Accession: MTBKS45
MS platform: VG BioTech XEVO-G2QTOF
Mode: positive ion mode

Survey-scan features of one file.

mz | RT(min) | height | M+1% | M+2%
141.959 | 1.47 | 9.2e2 | - | -
233.060 | 1.53 | 1.3e3 | - | -
310.090 | 1.54 | 1.8e3 | 13 | -
308.092 | 1.54 | 2.3e4 | 15 | -
179.049 | 1.55 | 3.0e3 | - | -
162.022 | 1.55 | 1.1e3 | - | -
196.050 | 1.66 | 8.6e2 | - | -
158.959 | 1.66 | 6.8e2 | - | -
158.962 | 1.69 | 8.3e2 | - | -
795.149 | 1.73 | 2.0e3 | - | -
396.056 | 1.73 | 1.3e3 | 22 | -
411.011 | 1.73 | 8.4e2 | - | -
128.053 | 1.73 | 1.0e3 | - | -
198.043 | 1.73 | 2.0e3 | - | -
358.099 | 1.73 | 1.3e4 | 18 | 13
130.032 | 1.73 | 7.0e2 | - | -
196.047 | 1.74 | 1.9e4 | - | -
146.064 | 1.74 | 2.0e3 | 11 | -
132.048 | 1.74 | 1.0e3 | - | -
438.056 | 1.74 | 7.7e2 | - | -
197.049 | 1.74 | 1.9e3 | - | -
325.077 | 1.75 | 9.1e2 | - | -
332.134 | 1.76 | 2.2e3 | - | -
130.050 | 1.77 | 8.1e2 | - | -
270.099 | 1.77 | 6.6e2 | - | -
241.156 | 1.79 | 7.5e2 | - | -
165.055 | 1.80 | 2.3e3 | - | -
136.076 | 1.81 | 1.0e3 | 13 | -
182.082 | 1.82 | 5.0e3 | 13 | -
163.059 | 1.83 | 7.9e2 | - | -
145.050 | 1.83 | 1.2e3 | - | -
127.039 | 1.83 | 8.7e2 | - | -
470.108 | 1.83 | 1.3e3 | 40 | -
307.081 | 1.83 | 1.1e3 | - | -
138.091 | 1.86 | 7.3e2 | 17 | -
121.065 | 1.87 | 1.6e3 | 10 | -
132.102 | 1.90 | 8.0e3 | 7 | -
210.063 | 1.93 | 2.0e3 | - | -
372.115 | 1.93 | 1.5e3 | - | -
160.079 | 1.94 | 6.5e2 | - | -
132.102 | 1.97 | 9.9e3 | 10 | 1
180.088 | 2.02 | 2.1e3 | - | -
254.162 | 2.05 | 1.2e3 | - | -
180.091 | 2.05 | 6.9e2 | - | -
124.039 | 2.08 | 1.0e3 | 16 | -
291.083 | 2.08 | 7.0e2 | - | -
306.102 | 2.09 | 3.8e3 | - | -
146.060 | 2.11 | 6.6e2 | - | -
538.129 | 2.13 | 1.1e3 | 28 | 17
286.143 | 2.18 | 8.0e2 | - | -
286.139 | 2.19 | 8.2e2 | 12 | -
209.045 | 2.19 | 9.1e2 | - | -
180.066 | 2.20 | 7.2e2 | - | -
226.072 | 2.20 | 3.2e3 | - | -
164.072 | 2.22 | 8.8e2 | - | -
210.077 | 2.22 | 2.7e3 | - | -
146.064 | 2.25 | 2.3e3 | - | -
138.055 | 2.27 | 1.2e3 | - | -
149.060 | 2.34 | 8.6e2 | 18 | -
454.174 | 2.35 | 9.8e2 | - | -
120.081 | 2.35 | 1.1e4 | - | -
166.087 | 2.35 | 2.0e4 | 11 | 1
131.049 | 2.35 | 9.1e2 | - | -
485.216 | 2.35 | 1.9e3 | - | -
121.085 | 2.35 | 1.2e3 | - | -
358.091 | 2.37 | 1.1e3 | - | -
240.052 | 2.38 | 5.3e3 | - | -
241.054 | 2.38 | 7.0e2 | - | -
384.117 | 2.38 | 6.7e2 | - | -
365.193 | 2.39 | 8.5e2 | - | -
365.195 | 2.40 | 9.6e2 | - | -
158.082 | 2.41 | 2.9e3 | - | -
365.189 | 2.41 | 6.6e2 | - | -
358.091 | 2.42 | 1.2e3 | - | -
365.194 | 2.43 | 8.9e2 | - | -
127.039 | 2.45 | 9.0e2 | - | -
231.051 | 2.45 | 9.3e2 | - | -
312.130 | 2.46 | 7.4e2 | - | -
333.062 | 2.46 | 7.8e2 | - | -
225.077 | 2.47 | 8.2e2 | 8 | -
220.119 | 2.48 | 2.6e3 | 14 | -
206.046 | 2.48 | 9.0e2 | - | -
225.076 | 2.52 | 7.3e2 | - | -
192.143 | 2.55 | 1.5e3 | - | -
392.104 | 2.59 | 8.6e2 | - | -
392.099 | 2.59 | 7.1e2 | - | -
238.094 | 2.60 | 1.2e3 | - | -
188.111 | 2.60 | 1.1e3 | - | -
392.104 | 2.60 | 8.0e2 | - | -
400.146 | 2.61 | 1.0e3 | - | -
158.962 | 2.63 | 1.8e3 | - | -
130.065 | 2.64 | 7.5e2 | - | -
186.957 | 2.68 | 7.5e2 | - | -
186.955 | 2.76 | 6.8e2 | - | -
188.072 | 2.83 | 5.6e3 | 14 | -
205.098 | 2.83 | 2.7e3 | - | -
342.106 | 2.85 | 5.0e3 | - | -
180.052 | 2.86 | 6.4e3 | 11 | -
536.127 | 2.86 | 1.2e3 | - | -
162.042 | 2.86 | 2.8e3 | - | -
395.017 | 2.86 | 1.0e3 | - | -
132.048 | 2.86 | 2.7e3 | - | -
536.133 | 2.86 | 1.1e3 | - | -
343.109 | 2.86 | 8.8e2 | - | -
324.095 | 2.86 | 2.7e3 | 16 | -
114.037 | 2.87 | 9.2e2 | - | -
188.074 | 2.89 | 6.9e2 | - | -
186.957 | 2.98 | 7.6e2 | - | -
225.077 | 3.02 | 2.2e3 | - | -
202.127 | 3.04 | 4.4e3 | - | -
208.069 | 3.04 | 7.5e2 | - | -
414.163 | 3.04 | 4.2e3 | 21 | -
252.110 | 3.04 | 7.3e3 | 17 | -
416.159 | 3.04 | 7.2e2 | - | -
254.106 | 3.05 | 8.2e2 | - | -
369.113 | 3.07 | 3.6e3 | 18 | 11
207.061 | 3.07 | 1.2e4 | 16 | 5
130.066 | 3.07 | 2.9e3 | 10 | -
758.228 | 3.10 | 7.8e2 | - | -
611.163 | 3.11 | 7.2e2 | 43 | -
757.220 | 3.11 | 2.4e3 | 28 | -
369.113 | 3.14 | 8.6e2 | - | -
353.135 | 3.19 | 8.3e2 | - | -
111.020 | 3.20 | 7.0e2 | - | -
186.959 | 3.21 | 7.7e2 | - | -
440.148 | 3.25 | 7.4e2 | 28 | -
595.167 | 3.25 | 3.5e3 | 30 | 9
433.113 | 3.25 | 3.2e3 | - | -
369.118 | 3.25 | 1.2e3 | - | -
207.065 | 3.26 | 2.1e3 | - | -
741.225 | 3.26 | 8.7e3 | 38 | 14
353.135 | 3.27 | 2.0e3 | 17 | 5
595.170 | 3.30 | 7.5e2 | - | -
186.958 | 3.30 | 7.0e2 | - | -
773.207 | 3.34 | 1.2e3 | - | -
773.218 | 3.34 | 1.1e3 | - | -
425.085 | 3.36 | 3.4e3 | - | -
441.048 | 3.36 | 8.5e2 | - | -
209.071 | 3.36 | 1.1e3 | - | -
225.076 | 3.36 | 1.6e4 | 15 | 2
387.127 | 3.36 | 9.9e2 | 28 | -
175.039 | 3.37 | 2.3e3 | - | -
386.121 | 3.37 | 1.3e3 | - | -
607.149 | 3.37 | 8.3e2 | 61 | -
664.115 | 3.37 | 7.9e2 | - | -
207.066 | 3.37 | 4.0e4 | 13 | -
432.186 | 3.37 | 1.5e3 | 19 | -
404.155 | 3.38 | 1.0e3 | - | -
224.069 | 3.38 | 1.5e3 | - | -
664.106 | 3.38 | 7.5e2 | - | -
440.040 | 3.39 | 1.0e3 | - | -
538.192 | 3.40 | 1.2e3 | 43 | -
194.067 | 3.42 | 7.1e2 | 14 | 18
189.128 | 3.43 | 7.3e2 | - | -
182.064 | 3.43 | 8.0e2 | 14 | -
207.139 | 3.44 | 1.0e3 | - | -
193.127 | 3.44 | 1.2e3 | - | -
611.163 | 3.45 | 4.4e3 | - | -
449.106 | 3.45 | 1.0e3 | 32 | -
612.163 | 3.46 | 1.5e3 | 27 | -
209.154 | 3.46 | 7.6e2 | 17 | -
425.085 | 3.47 | 8.6e2 | - | -
404.156 | 3.48 | 1.1e3 | - | -
208.070 | 3.48 | 1.1e3 | - | -
432.188 | 3.48 | 7.2e2 | - | -
224.068 | 3.49 | 7.5e2 | - | -
237.070 | 3.50 | 4.2e3 | 27 | -
399.123 | 3.50 | 3.4e3 | - | -
160.076 | 3.50 | 2.8e3 | - | -
757.224 | 3.52 | 1.1e3 | - | -
354.119 | 3.53 | 1.3e3 | - | -
233.085 | 3.55 | 1.1e3 | - | -
757.219 | 3.55 | 3.5e3 | 34 | 11
189.128 | 3.55 | 8.3e2 | 17 | -
225.149 | 3.55 | 7.8e2 | - | -
207.138 | 3.55 | 6.6e3 | 17 | -
387.200 | 3.55 | 8.0e2 | - | -
209.153 | 3.55 | 1.1e3 | 15 | -
432.258 | 3.55 | 9.2e2 | - | -
425.157 | 3.56 | 9.2e2 | - | -
186.957 | 3.61 | 7.8e2 | - | -
207.066 | 3.63 | 2.9e3 | - | -
160.076 | 3.64 | 2.0e3 | 16 | -
354.119 | 3.64 | 2.2e3 | - | -
353.171 | 3.66 | 1.2e3 | 20 | -
235.182 | 3.68 | 4.7e4 | 18 | 2
595.168 | 3.68 | 1.2e4 | 30 | 8
433.114 | 3.68 | 2.9e3 | 27 | -
209.155 | 3.68 | 9.6e2 | - | -
172.098 | 3.70 | 3.7e3 | 8 | -
218.103 | 3.71 | 8.8e2 | 19 | -
449.109 | 3.72 | 1.1e3 | - | -
625.179 | 3.75 | 1.3e3 | - | -
111.020 | 3.76 | 1.0e3 | - | -
741.225 | 3.77 | 8.5e2 | - | -
595.165 | 3.77 | 7.4e2 | - | -
186.957 | 3.85 | 7.9e2 | - | -
799.338 | 3.85 | 6.7e2 | 56 | 13
207.139 | 3.86 | 1.2e3 | - | -
310.141 | 3.86 | 7.3e2 | - | -
110.020 | 3.87 | 6.9e2 | - | -
111.020 | 3.90 | 7.4e2 | - | -
580.176 | 3.96 | 3.7e3 | 28 | -
434.118 | 3.96 | 2.1e3 | - | -
579.173 | 3.97 | 1.2e4 | - | -
111.020 | 3.97 | 6.9e2 | - | -
433.114 | 3.97 | 9.3e3 | - | -
440.115 | 4.00 | 6.7e2 | - | -
207.139 | 4.00 | 4.3e3 | - | -
183.139 | 4.00 | 6.6e2 | - | -
160.077 | 4.00 | 2.2e3 | 16 | -
225.150 | 4.00 | 2.2e3 | 17 | -
237.071 | 4.01 | 2.7e3 | 17 | 7
165.127 | 4.01 | 1.7e3 | - | -
399.124 | 4.01 | 1.5e3 | - | -
189.128 | 4.01 | 9.0e2 | - | -
130.065 | 4.01 | 9.3e2 | - | -
219.102 | 4.06 | 7.2e2 | - | -
111.020 | 4.06 | 8.2e2 | - | -
110.020 | 4.09 | 7.4e2 | - | -
158.962 | 4.17 | 2.4e3 | - | -
186.956 | 4.19 | 9.0e2 | - | -
1415.235 | 4.23 | 7.0e2 | - | -
719.121 | 4.24 | 9.2e2 | - | -
392.043 | 4.24 | 6.7e2 | - | -
341.086 | 4.24 | 2.8e3 | 13 | -
175.039 | 4.24 | 5.2e3 | 14 | -
698.192 | 4.24 | 1.2e3 | - | -
383.112 | 4.24 | 7.6e2 | 26 | -
340.079 | 4.24 | 5.2e3 | - | -
323.077 | 4.24 | 2.6e3 | 21 | -
1075.164 | 4.25 | 1.2e3 | 53 | 32
648.129 | 4.25 | 2.6e3 | - | -
517.135 | 4.25 | 1.5e3 | - | -
207.066 | 4.25 | 7.9e4 | 15 | 2
226.080 | 4.25 | 7.6e2 | - | -
358.113 | 4.25 | 1.6e3 | - | -
182.191 | 4.25 | 1.5e3 | - | -
679.151 | 4.25 | 9.3e2 | - | -
647.125 | 4.26 | 7.1e3 | - | -
225.077 | 4.26 | 5.0e3 | - | -
331.117 | 4.26 | 7.6e2 | - | -
325.056 | 4.27 | 1.5e3 | - | -
649.126 | 4.27 | 7.8e2 | - | -
469.181 | 4.28 | 1.3e3 | - | -
239.092 | 4.28 | 1.2e3 | - | -
436.180 | 4.29 | 6.7e2 | 22 | -
359.116 | 4.31 | 7.4e2 | - | -
335.159 | 4.31 | 6.8e2 | - | -
735.082 | 4.32 | 1.1e3 | - | -
517.138 | 4.32 | 7.9e2 | - | -
209.070 | 4.32 | 8.6e2 | - | -
379.042 | 4.32 | 3.3e3 | - | -
386.143 | 4.32 | 7.1e2 | - | -
358.113 | 4.32 | 4.4e3 | - | -
648.127 | 4.33 | 1.7e3 | - | -
363.069 | 4.33 | 6.6e2 | - | -
325.055 | 4.33 | 1.4e3 | - | -
517.131 | 4.33 | 7.9e2 | - | -
436.027 | 4.33 | 7.1e2 | 21 | -
339.071 | 4.34 | 7.9e2 | - | -
111.021 | 4.35 | 8.0e2 | - | -
217.107 | 4.41 | 8.3e2 | - | -
178.036 | 4.42 | 2.2e3 | - | -
114.037 | 4.43 | 1.2e3 | - | -
186.957 | 4.44 | 8.8e2 | - | -
648.126 | 4.44 | 7.4e2 | - | -
191.144 | 4.46 | 8.4e2 | - | -
335.061 | 4.46 | 7.3e2 | - | -
207.139 | 4.47 | 9.1e2 | - | -
559.200 | 4.47 | 7.0e2 | - | -
237.112 | 4.48 | 7.9e2 | - | -
237.112 | 4.62 | 7.5e2 | - | -
209.157 | 4.62 | 7.0e2 | - | -
191.143 | 4.63 | 1.0e3 | 21 | -
647.121 | 4.65 | 7.3e2 | - | -
112.018 | 4.67 | 6.6e2 | - | -
575.175 | 4.67 | 4.1e3 | 35 | 7
207.065 | 4.68 | 1.1e3 | 20 | -
207.067 | 4.68 | 9.3e2 | 23 | -
186.956 | 4.73 | 1.1e3 | - | -
130.968 | 4.76 | 6.6e2 | - | -
207.065 | 4.93 | 2.2e3 | 17 | -
369.117 | 4.94 | 7.5e3 | 22 | -
351.108 | 4.95 | 1.0e3 | 28 | -
202.126 | 4.95 | 1.4e3 | - | -
191.142 | 5.04 | 9.1e2 | - | -
619.282 | 5.11 | 9.8e2 | - | -
619.274 | 5.11 | 9.6e2 | 36 | 20
325.106 | 5.17 | 7.7e2 | - | -
112.018 | 5.25 | 7.6e2 | - | -
186.956 | 5.26 | 1.2e3 | - | -
236.113 | 5.31 | 1.4e3 | 16 | -
207.065 | 5.31 | 1.4e3 | - | -
111.019 | 5.40 | 1.3e3 | - | -
161.096 | 5.45 | 6.5e2 | - | -
543.207 | 5.48 | 2.3e3 | - | -
525.197 | 5.48 | 1.7e3 | - | -
191.144 | 5.49 | 1.6e3 | 15 | -
186.956 | 5.54 | 1.2e3 | - | -
130.966 | 5.59 | 7.1e2 | - | -
130.966 | 6.16 | 7.8e2 | - | -
226.181 | 6.29 | 6.7e2 | - | -
112.016 | 6.63 | 6.8e2 | - | -
186.957 | 6.65 | 1.4e3 | - | -
158.961 | 7.02 | 3.3e3 | - | -
182.986 | 7.03 | 7.4e2 | - | -
228.197 | 7.07 | 7.4e2 | - | -
130.966 | 7.23 | 7.8e2 | - | -
214.090 | 7.33 | 1.5e3 | 12 | -
130.966 | 7.56 | 7.7e2 | - | -
182.985 | 7.62 | 6.6e2 | - | -
177.055 | 7.76 | 1.6e3 | - | -
149.024 | 7.77 | 1.8e3 | 11 | -
182.986 | 7.81 | 7.0e2 | - | -
130.969 | 7.99 | 6.7e2 | - | -
111.522 | 8.00 | 7.6e2 | - | -
130.967 | 8.13 | 7.0e2 | - | -
184.986 | 8.20 | 6.8e2 | 17 | -
184.985 | 8.47 | 6.8e2 | - | -
129.127 | 8.47 | 7.7e2 | - | -
184.986 | 8.53 | 7.8e2 | - | -
110.020 | 8.59 | 2.2e3 | - | -
219.176 | 8.62 | 1.2e3 | - | -
184.986 | 8.64 | 7.5e2 | - | -
219.176 | 8.67 | 1.6e3 | 22 | -
184.986 | 8.69 | 6.6e2 | - | -
184.987 | 8.73 | 7.6e2 | - | -
184.988 | 8.80 | 8.4e2 | - | -
182.986 | 8.81 | 6.6e2 | - | -
111.522 | 8.90 | 6.6e2 | - | -
182.985 | 8.92 | 6.7e2 | - | -
354.284 | 8.96 | 7.6e2 | - | -
186.956 | 8.97 | 7.7e2 | - | -
354.287 | 9.00 | 1.0e3 | - | -
186.957 | 9.13 | 9.4e2 | - | -
111.521 | 9.14 | 7.9e2 | - | -
184.986 | 9.18 | 8.4e2 | - | -
186.957 | 9.25 | 8.5e2 | - | -
184.985 | 9.29 | 8.6e2 | - | -
200.202 | 9.43 | 2.4e3 | - | -
184.989 | 9.49 | 7.5e2 | - | -
111.521 | 9.76 | 1.1e3 | - | -
204.140 | 9.78 | 1.2e3 | - | -
111.522 | 9.84 | 1.1e3 | - | -
158.963 | 9.84 | 9.0e2 | - | -
158.962 | 10.00 | 1.1e3 | 15 | -
111.523 | 10.00 | 6.9e2 | - | -
113.017 | 10.11 | 7.7e2 | - | -
223.991 | 10.15 | 7.7e2 | 17 | -
111.044 | 10.24 | 1.2e3 | 14 | -
129.055 | 10.25 | 2.7e3 | - | -
281.174 | 10.25 | 1.6e3 | 15 | -
265.200 | 10.25 | 6.9e2 | - | -
259.192 | 10.25 | 3.7e3 | - | -
185.118 | 10.25 | 1.7e3 | - | -
111.520 | 10.26 | 6.8e2 | - | -
186.983 | 10.27 | 6.7e2 | - | -
112.518 | 10.34 | 7.0e2 | - | -
182.961 | 10.36 | 6.7e2 | - | -
279.160 | 10.37 | 7.7e2 | - | -
139.988 | 10.38 | 1.0e3 | - | -
205.086 | 10.41 | 7.2e2 | - | -
149.024 | 10.42 | 3.5e3 | - | -
223.990 | 10.48 | 1.1e3 | 22 | -
186.982 | 10.48 | 7.3e2 | - | -
195.996 | 10.55 | 7.2e2 | - | -
223.990 | 10.55 | 1.1e3 | - | -
186.982 | 10.57 | 6.7e2 | - | -
113.017 | 10.58 | 7.9e2 | - | -
186.984 | 10.61 | 9.9e2 | - | -
111.020 | 10.64 | 8.3e3 | - | -
195.994 | 10.64 | 1.0e3 | - | -
112.018 | 10.65 | 3.6e3 | - | -
111.521 | 10.65 | 1.1e3 | - | -
182.963 | 10.65 | 1.4e3 | - | -
184.986 | 10.67 | 1.6e3 | - | -
113.017 | 10.68 | 8.0e2 | - | -
223.990 | 10.68 | 1.4e3 | - | -
182.962 | 10.69 | 1.3e3 | - | -
184.987 | 10.75 | 9.0e2 | - | -
223.989 | 10.78 | 6.6e2 | - | -
692.619 | 10.89 | 9.5e2 | 47 | -
279.097 | 10.89 | 8.4e2 | - | -
570.599 | 10.90 | 9.4e2 | - | -
639.283 | 10.90 | 1.2e3 | - | -
403.231 | 10.90 | 1.3e3 | 26 | -
199.171 | 10.91 | 2.3e3 | 13 | -
111.117 | 10.91 | 1.5e3 | 12 | -
329.160 | 10.91 | 6.6e2 | - | -
598.628 | 10.92 | 1.9e3 | 53 | 16
599.629 | 10.92 | 9.3e2 | 32 | -
279.093 | 10.93 | 7.7e2 | - | -
607.256 | 10.94 | 2.2e3 | - | -
608.260 | 10.94 | 8.1e2 | 21 | -
627.664 | 10.95 | 7.0e2 | - | -
354.283 | 10.95 | 7.1e2 | - | -
279.096 | 10.96 | 8.6e2 | - | -
391.285 | 10.96 | 7.8e2 | - | -
626.663 | 10.96 | 1.3e3 | 36 | 20
